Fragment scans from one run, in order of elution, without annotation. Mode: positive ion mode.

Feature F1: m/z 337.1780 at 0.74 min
97.029 [6]
111.045 [8]
112.077 [5]
114.093 [11]
130.050 [7]
153.103 [4]
158.082 [69]
159.084 [6]
175.109 [13]
176.071 [7]
185.093 [5]
187.107 [5]
194.081 [7]
208.061 [57]
209.065 [6]
212.091 [4]
221.129 [7]
226.072 [5]
238.071 [23]
253.119 [90]
254.122 [13]
255.132 [5]
256.082 [25]
265.118 [7]
283.128 [15]
301.140 [100]
302.142 [17]
319.150 [21]

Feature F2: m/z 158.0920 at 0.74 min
60.045 [5]
67.994 [6]
72.045 [6]
76.999 [13]
79.020 [4]
84.045 [7]
84.080 [4]
85.029 [16]
86.003 [17]
97.969 [9]
97.995 [39]
98.995 [5]
99.991 [7]
107.001 [100]
107.998 [9]
108.995 [10]
111.093 [8]
112.075 [4]
116.007 [68]
117.005 [17]
126.066 [20]
130.054 [6]
130.087 [27]
137.003 [4]

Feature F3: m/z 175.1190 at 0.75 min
84.045 [37]
86.003 [6]
97.996 [15]
107.000 [24]
116.006 [26]
117.003 [3]
129.102 [28]
130.050 [21]
130.087 [10]
134.956 [7]
137.004 [8]
158.081 [100]
159.085 [10]

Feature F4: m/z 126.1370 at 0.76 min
70.066 [4]
84.081 [100]
85.088 [23]

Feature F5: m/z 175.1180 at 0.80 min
67.995 [5]
76.998 [6]
79.024 [6]
84.046 [37]
96.961 [9]
97.002 [4]
97.973 [6]
97.994 [42]
107.000 [55]
107.998 [11]
114.998 [4]
116.007 [65]
117.935 [9]
119.003 [4]
119.049 [4]
128.076 [4]
129.103 [31]
130.049 [16]
131.050 [4]
133.010 [5]
134.957 [10]
134.981 [5]
137.002 [17]
149.021 [7]
156.980 [4]
158.082 [100]
159.087 [10]
160.038 [5]

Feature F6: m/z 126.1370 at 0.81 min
70.065 [3]
84.081 [100]
85.087 [23]

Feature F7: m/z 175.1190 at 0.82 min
58.987 [4]
76.999 [8]
79.023 [4]
84.045 [34]
86.002 [7]
86.011 [4]
96.962 [6]
97.005 [4]
97.995 [50]
98.994 [6]
99.991 [8]
107.001 [89]
108.002 [12]
116.007 [58]
116.969 [4]
117.007 [11]
117.936 [9]
129.103 [21]
130.051 [17]
130.085 [8]
131.051 [4]
134.956 [18]
137.005 [18]
138.003 [4]
149.023 [6]
158.082 [100]
158.958 [7]
159.084 [5]

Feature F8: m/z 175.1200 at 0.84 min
59.050 [4]
76.999 [12]
79.022 [13]
81.950 [4]
84.045 [29]
86.004 [10]
96.962 [16]
97.995 [38]
98.004 [7]
98.993 [5]
99.988 [5]
107.001 [100]
108.993 [6]
116.006 [80]
117.005 [11]
117.936 [15]
118.925 [7]
129.102 [24]
130.050 [21]
130.084 [9]
134.958 [23]
134.980 [6]
136.928 [5]
137.006 [21]
147.045 [5]
158.082 [63]
158.960 [6]
159.083 [5]

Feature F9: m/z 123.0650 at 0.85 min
78.033 [17]
80.050 [78]
81.052 [6]
84.081 [100]
85.088 [18]
96.045 [14]
106.029 [14]

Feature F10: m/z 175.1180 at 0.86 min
76.998 [10]
79.023 [7]
84.045 [23]
86.004 [16]
96.961 [21]
97.969 [5]
97.996 [42]
98.975 [9]
98.992 [9]
107.000 [100]
107.999 [11]
116.007 [92]
116.971 [5]
117.935 [21]
118.088 [7]
129.102 [8]
130.051 [6]
130.088 [8]
130.124 [6]
132.938 [6]
134.957 [22]
135.948 [9]
137.002 [16]
147.041 [7]
149.025 [6]
158.082 [57]
158.961 [8]
159.025 [7]

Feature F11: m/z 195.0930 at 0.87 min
72.938 [10]
79.020 [3]
105.917 [4]
107.000 [3]
108.963 [3]
110.072 [5]
113.941 [4]
113.964 [26]
114.949 [9]
115.939 [8]
118.925 [27]
133.948 [43]
134.956 [32]
135.045 [13]
136.932 [11]
136.956 [3]
138.067 [100]
139.069 [10]
155.973 [5]

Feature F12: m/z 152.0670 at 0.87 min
72.937 [45]
109.047 [3]
110.036 [21]
111.968 [5]
111.987 [3]
112.973 [4]
113.964 [100]
114.965 [3]
132.940 [4]
135.031 [69]
136.031 [6]
136.078 [7]
138.066 [4]

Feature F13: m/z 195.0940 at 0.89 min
72.937 [9]
79.021 [5]
100.914 [3]
110.072 [7]
113.964 [28]
114.947 [9]
115.940 [8]
118.926 [34]
125.069 [6]
133.949 [47]
134.955 [21]
135.044 [12]
135.944 [3]
136.931 [12]
138.067 [100]
139.062 [3]
139.071 [12]
155.975 [5]

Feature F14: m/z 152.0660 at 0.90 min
70.942 [4]
70.957 [4]
72.937 [51]
110.035 [3]
111.971 [6]
111.986 [4]
113.964 [100]
114.962 [4]
135.031 [15]
136.075 [4]
138.067 [26]

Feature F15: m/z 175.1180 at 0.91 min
61.005 [6]
67.992 [9]
72.936 [6]
72.989 [7]
84.044 [21]
85.031 [18]
86.006 [12]
96.961 [28]
97.996 [49]
107.001 [100]
108.001 [12]
108.999 [6]
112.076 [5]
116.007 [92]
116.931 [6]
117.936 [32]
118.084 [6]
129.104 [12]
130.050 [12]
130.087 [41]
132.962 [8]
133.950 [8]
134.956 [31]
137.003 [24]
147.047 [10]
149.023 [10]
158.081 [54]
158.958 [14]

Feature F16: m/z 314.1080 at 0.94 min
97.029 [40]
136.063 [100]
137.065 [7]
143.016 [4]
164.057 [5]
178.072 [3]
179.038 [4]
296.082 [8]

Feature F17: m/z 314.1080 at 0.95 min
97.029 [38]
136.063 [100]
137.065 [9]
143.017 [4]
153.019 [6]
161.026 [3]
164.059 [4]
178.073 [4]
179.037 [4]
296.081 [9]

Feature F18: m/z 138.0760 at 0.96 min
56.966 [7]
76.997 [9]
77.004 [4]
77.995 [5]
79.023 [8]
80.946 [11]
80.976 [4]
82.010 [4]
83.062 [15]
86.004 [23]
96.960 [16]
97.969 [14]
97.994 [21]
98.961 [100]
98.985 [33]
99.968 [5]
99.992 [4]
100.956 [25]
107.001 [19]
109.037 [5]
110.072 [32]
111.046 [8]
116.006 [14]
117.001 [7]
118.006 [4]
121.972 [11]
123.963 [4]
124.079 [4]

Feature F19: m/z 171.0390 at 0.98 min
71.929 [9]
72.937 [8]
81.034 [14]
89.073 [8]
89.941 [76]
96.962 [94]
97.965 [11]
107.014 [22]
109.030 [43]
111.986 [4]
112.957 [100]
113.960 [11]
114.949 [5]
114.971 [4]
125.024 [29]
127.040 [41]
128.043 [4]
128.951 [56]
129.953 [8]
130.052 [4]
130.967 [91]
131.928 [4]
131.967 [6]
135.006 [4]
137.987 [5]
153.019 [78]
154.023 [9]
158.082 [12]

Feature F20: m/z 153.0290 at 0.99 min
70.958 [5]
72.938 [54]
79.019 [10]
107.000 [5]
107.013 [5]
110.071 [3]
111.970 [4]
113.965 [100]
114.966 [4]
116.006 [4]
125.024 [34]
138.067 [38]

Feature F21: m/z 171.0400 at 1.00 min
71.930 [6]
72.937 [5]
81.035 [12]
84.045 [3]
89.941 [43]
96.961 [48]
97.965 [6]
107.013 [29]
109.029 [66]
110.035 [4]
112.956 [63]
113.962 [4]
125.024 [27]
126.027 [3]
127.039 [48]
128.040 [4]
128.952 [30]
130.968 [55]
131.933 [4]
131.968 [4]
135.008 [8]
153.019 [100]
154.021 [7]
158.082 [8]

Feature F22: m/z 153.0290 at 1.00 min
70.942 [3]
70.957 [3]
72.937 [51]
79.018 [12]
107.013 [6]
111.968 [5]
113.964 [100]
114.966 [5]
115.964 [4]
125.024 [53]
138.067 [13]
143.037 [3]

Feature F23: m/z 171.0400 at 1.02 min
71.929 [9]
72.938 [6]
79.018 [3]
81.034 [10]
89.071 [3]
89.940 [50]
96.961 [47]
97.964 [7]
107.013 [28]
109.029 [55]
110.034 [5]
112.956 [49]
113.960 [7]
125.024 [34]
126.030 [5]
127.040 [46]
128.040 [3]
128.952 [25]
129.956 [3]
130.967 [56]
135.010 [9]
153.019 [100]
154.023 [7]
158.082 [7]

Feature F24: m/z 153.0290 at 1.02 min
70.958 [4]
72.938 [60]
79.017 [17]
97.031 [3]
107.003 [4]
111.970 [5]
111.985 [3]
113.965 [100]
114.965 [4]
115.963 [3]
116.003 [5]
125.024 [42]
138.067 [10]
143.035 [3]

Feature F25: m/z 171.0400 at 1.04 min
71.929 [8]
72.937 [9]
79.015 [3]
81.036 [9]
84.044 [5]
87.947 [4]
89.072 [4]
89.941 [92]
96.961 [91]
97.963 [7]
98.060 [9]
107.013 [26]
109.029 [51]
110.035 [6]
111.983 [7]
112.957 [100]
113.964 [10]
125.024 [30]
127.040 [43]
128.951 [55]
129.956 [8]
130.968 [94]
131.933 [6]
131.969 [6]
135.008 [9]
153.019 [70]
154.019 [6]
158.085 [7]

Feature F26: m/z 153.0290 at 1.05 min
71.954 [3]
72.937 [51]
79.019 [5]
97.995 [4]
111.968 [4]
113.964 [100]
125.024 [18]
138.067 [5]

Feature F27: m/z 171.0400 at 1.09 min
81.033 [11]
89.941 [6]
96.962 [11]
107.013 [32]
109.029 [61]
110.033 [4]
112.957 [8]
125.024 [31]
127.039 [51]
128.044 [4]
128.951 [7]
130.967 [9]
135.007 [8]
153.019 [100]
154.022 [9]

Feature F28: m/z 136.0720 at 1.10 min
56.963 [7]
65.040 [12]
76.999 [9]
79.025 [6]
80.949 [8]
83.050 [6]
83.113 [9]
86.001 [25]
87.009 [10]
93.059 [11]
93.075 [5]
94.043 [7]
96.961 [21]
97.993 [9]
98.962 [100]
98.986 [50]
106.999 [18]
107.012 [8]
107.054 [6]
108.016 [5]
109.052 [6]
110.066 [10]
110.081 [6]
111.045 [32]
116.004 [20]
119.035 [52]
121.030 [22]
121.972 [7]

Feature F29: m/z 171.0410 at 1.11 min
81.034 [12]
89.940 [13]
96.961 [19]
107.014 [27]
108.017 [4]
109.029 [50]
110.033 [5]
112.957 [20]
125.024 [31]
127.040 [46]
128.043 [4]
128.951 [12]
130.967 [18]
135.009 [9]
153.019 [100]
154.022 [8]

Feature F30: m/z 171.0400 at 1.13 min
71.931 [5]
72.937 [4]
81.033 [12]
87.905 [3]
89.941 [49]
96.962 [40]
107.013 [26]
109.030 [52]
110.033 [7]
112.956 [55]
113.967 [3]
125.024 [26]
127.040 [49]
128.042 [4]
128.952 [30]
129.955 [6]
130.967 [42]
131.967 [4]
135.009 [11]
153.019 [100]
154.021 [8]
158.080 [6]

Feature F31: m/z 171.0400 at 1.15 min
55.933 [4]
71.928 [11]
72.937 [8]
81.035 [14]
84.045 [4]
89.071 [7]
89.940 [67]
96.961 [65]
97.027 [5]
97.965 [13]
107.013 [29]
109.028 [49]
110.032 [4]
112.957 [100]
113.962 [7]
125.025 [30]
127.040 [42]
128.045 [8]
128.951 [37]
129.101 [4]
129.955 [7]
130.967 [93]
131.932 [7]
131.966 [6]
135.010 [6]
153.018 [82]
154.023 [6]
158.080 [10]

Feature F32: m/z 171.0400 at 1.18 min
70.958 [4]
71.929 [8]
72.937 [8]
81.036 [10]
84.045 [4]
89.072 [7]
89.940 [77]
96.962 [85]
97.963 [12]
107.013 [19]
109.029 [46]
110.027 [4]
111.985 [9]
112.957 [94]
113.965 [11]
125.025 [23]
127.041 [39]
128.048 [3]
128.952 [52]
129.951 [11]
130.087 [5]
130.967 [100]
131.928 [4]
131.965 [5]
153.019 [79]
154.020 [6]
155.974 [3]
158.083 [10]

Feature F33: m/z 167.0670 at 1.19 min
81.034 [5]
84.960 [11]
89.072 [3]
94.041 [4]
94.965 [7]
96.056 [5]
96.962 [100]
97.962 [4]
107.014 [5]
109.028 [13]
110.963 [7]
111.987 [5]
113.962 [4]
114.987 [3]
121.047 [7]
123.067 [14]
124.051 [55]
124.958 [10]
125.025 [9]
126.955 [5]
127.040 [13]
128.951 [79]
129.953 [3]
149.046 [50]
149.071 [8]
150.051 [8]
150.951 [5]
153.019 [30]

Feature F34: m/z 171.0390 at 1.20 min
71.928 [11]
72.936 [7]
81.033 [5]
89.940 [84]
96.961 [78]
97.962 [5]
107.014 [10]
109.029 [19]
110.963 [3]
111.985 [6]
112.957 [93]
113.962 [15]
114.975 [5]
125.025 [12]
127.040 [19]
128.044 [3]
128.951 [45]
129.103 [4]
129.954 [7]
130.967 [100]
131.933 [4]
131.967 [3]
137.988 [4]
153.019 [42]
154.020 [5]
158.083 [12]

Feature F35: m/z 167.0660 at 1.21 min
55.934 [4]
70.957 [4]
72.938 [4]
84.960 [9]
94.966 [5]
96.962 [100]
109.029 [10]
111.984 [5]
113.966 [6]
114.974 [4]
120.082 [46]
121.085 [14]
123.067 [4]
124.052 [11]
124.956 [8]
125.025 [3]
125.960 [5]
126.956 [5]
127.039 [10]
128.952 [82]
128.980 [3]
129.953 [5]
132.942 [3]
134.921 [3]
149.046 [7]
150.055 [7]
153.019 [14]
155.971 [4]

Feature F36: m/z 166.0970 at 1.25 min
96.962 [13]
103.054 [6]
120.082 [100]
121.085 [11]
124.956 [4]
128.952 [10]
131.049 [3]

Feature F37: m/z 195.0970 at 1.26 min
58.064 [4]
72.937 [9]
110.075 [4]
113.942 [3]
113.965 [25]
115.941 [6]
118.925 [25]
121.076 [7]
133.949 [35]
134.956 [17]
135.046 [17]
135.091 [9]
136.932 [5]
138.067 [100]
139.070 [9]
163.088 [30]
181.098 [15]

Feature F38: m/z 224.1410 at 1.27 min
79.055 [8]
93.071 [44]
97.971 [5]
113.967 [5]
119.047 [6]
120.054 [3]
121.066 [41]
137.966 [3]
141.962 [4]
165.056 [100]
166.060 [10]
178.087 [6]
182.961 [3]

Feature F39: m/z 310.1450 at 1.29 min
97.027 [13]
120.082 [24]
121.081 [4]
125.022 [6]
127.040 [13]
131.046 [4]
132.082 [23]
133.083 [6]
143.058 [10]
161.072 [6]
166.088 [41]
167.090 [10]
178.085 [21]
198.093 [4]
210.979 [4]
228.101 [6]
230.919 [6]
244.090 [10]
245.101 [4]
246.113 [25]
263.102 [4]
264.123 [77]
265.127 [19]
265.143 [4]
267.045 [4]
274.106 [4]
292.119 [100]
293.122 [17]

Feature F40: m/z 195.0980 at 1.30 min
72.938 [7]
109.073 [3]
113.965 [24]
115.938 [3]
118.924 [17]
121.076 [25]
133.070 [5]
133.949 [39]
134.955 [20]
135.045 [21]
135.092 [12]
136.051 [4]
136.932 [11]
137.072 [4]
138.067 [100]
139.069 [12]
151.087 [5]
163.087 [47]
181.097 [31]

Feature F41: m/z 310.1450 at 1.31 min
97.028 [6]
120.081 [40]
127.038 [7]
132.083 [18]
139.042 [5]
143.056 [7]
158.075 [5]
161.066 [5]
166.087 [41]
167.096 [5]
170.917 [5]
174.087 [4]
178.086 [26]
198.091 [6]
228.104 [6]
230.921 [10]
231.919 [4]
232.907 [6]
244.090 [6]
244.104 [7]
246.111 [18]
247.113 [5]
250.883 [7]
264.122 [72]
265.124 [11]
292.118 [100]
293.114 [5]
293.127 [11]

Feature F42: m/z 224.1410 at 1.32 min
58.064 [4]
79.055 [7]
91.053 [3]
93.070 [40]
97.971 [9]
101.951 [9]
113.965 [5]
116.067 [3]
119.050 [5]
121.066 [27]
122.070 [4]
141.959 [3]
165.055 [100]
165.914 [3]
166.059 [12]
177.055 [5]

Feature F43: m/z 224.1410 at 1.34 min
79.055 [8]
93.071 [26]
97.969 [7]
101.951 [4]
119.054 [3]
121.064 [21]
141.960 [4]
165.055 [100]
166.059 [8]

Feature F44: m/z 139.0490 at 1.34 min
60.985 [7]
60.991 [3]
76.999 [16]
79.020 [7]
79.027 [5]
80.946 [9]
80.974 [4]
83.047 [8]
86.002 [7]
86.009 [5]
93.036 [7]
94.047 [3]
96.029 [6]
97.969 [20]
98.961 [78]
98.985 [23]
100.959 [32]
102.014 [100]
107.000 [6]
108.965 [3]
111.046 [13]
112.044 [5]
116.005 [8]
120.023 [5]
121.027 [9]
121.065 [7]
121.075 [3]
121.972 [7]

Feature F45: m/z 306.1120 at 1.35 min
97.030 [5]
120.082 [4]
123.043 [4]
126.054 [4]
138.055 [40]
139.039 [100]
140.043 [10]
154.903 [4]
161.058 [4]
163.039 [11]
166.085 [9]
168.066 [50]
168.915 [5]
169.070 [5]
178.088 [5]
180.065 [4]
181.050 [9]
195.064 [4]
223.939 [16]
224.947 [6]
228.920 [4]
230.916 [40]
246.113 [5]
249.876 [11]
264.124 [22]
264.965 [9]
265.970 [8]
292.118 [28]

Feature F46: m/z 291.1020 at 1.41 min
139.040 [7]
147.044 [6]
161.060 [5]
189.055 [3]
231.067 [4]
245.044 [100]
246.047 [16]
255.066 [23]
256.068 [4]
273.076 [31]
274.080 [6]

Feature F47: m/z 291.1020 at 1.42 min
139.041 [3]
147.045 [7]
161.061 [4]
231.065 [3]
245.044 [100]
246.049 [18]
255.065 [23]
256.069 [5]
273.077 [28]
274.077 [5]

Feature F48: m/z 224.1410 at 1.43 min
58.065 [5]
60.081 [5]
79.054 [9]
93.070 [38]
97.969 [10]
101.949 [8]
113.964 [4]
119.051 [5]
121.066 [29]
137.965 [6]
141.961 [5]
165.055 [100]
166.058 [13]
182.966 [3]

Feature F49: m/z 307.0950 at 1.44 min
138.056 [12]
139.041 [100]
140.043 [6]
163.038 [10]
168.918 [7]
184.908 [8]
189.047 [8]
200.906 [8]
212.909 [6]
214.942 [8]
216.987 [5]
218.078 [9]
221.984 [7]
224.945 [6]
230.918 [63]
232.903 [17]
247.051 [6]
249.869 [23]
250.882 [10]
261.077 [6]
264.126 [8]
264.962 [9]
265.835 [5]
265.974 [12]
269.045 [5]
273.080 [10]
292.116 [15]
307.097 [9]

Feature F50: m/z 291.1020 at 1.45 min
139.040 [8]
147.044 [6]
161.061 [5]
245.046 [100]
246.048 [14]
255.066 [23]
273.077 [28]
274.079 [5]

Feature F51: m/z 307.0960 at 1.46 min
123.046 [4]
138.058 [5]
139.040 [100]
139.064 [10]
140.044 [10]
149.063 [9]
151.036 [7]
151.045 [6]
163.039 [14]
165.055 [5]
181.050 [6]
207.065 [6]
223.940 [5]
225.995 [6]
228.915 [5]
230.918 [45]
231.063 [5]
231.923 [6]
232.907 [15]
247.064 [7]
249.883 [11]
250.881 [5]
250.988 [6]
251.925 [5]
264.967 [7]
271.064 [7]
290.103 [7]
292.119 [8]

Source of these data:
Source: Camellia sinensis
Sample: material: green tea
Dataset: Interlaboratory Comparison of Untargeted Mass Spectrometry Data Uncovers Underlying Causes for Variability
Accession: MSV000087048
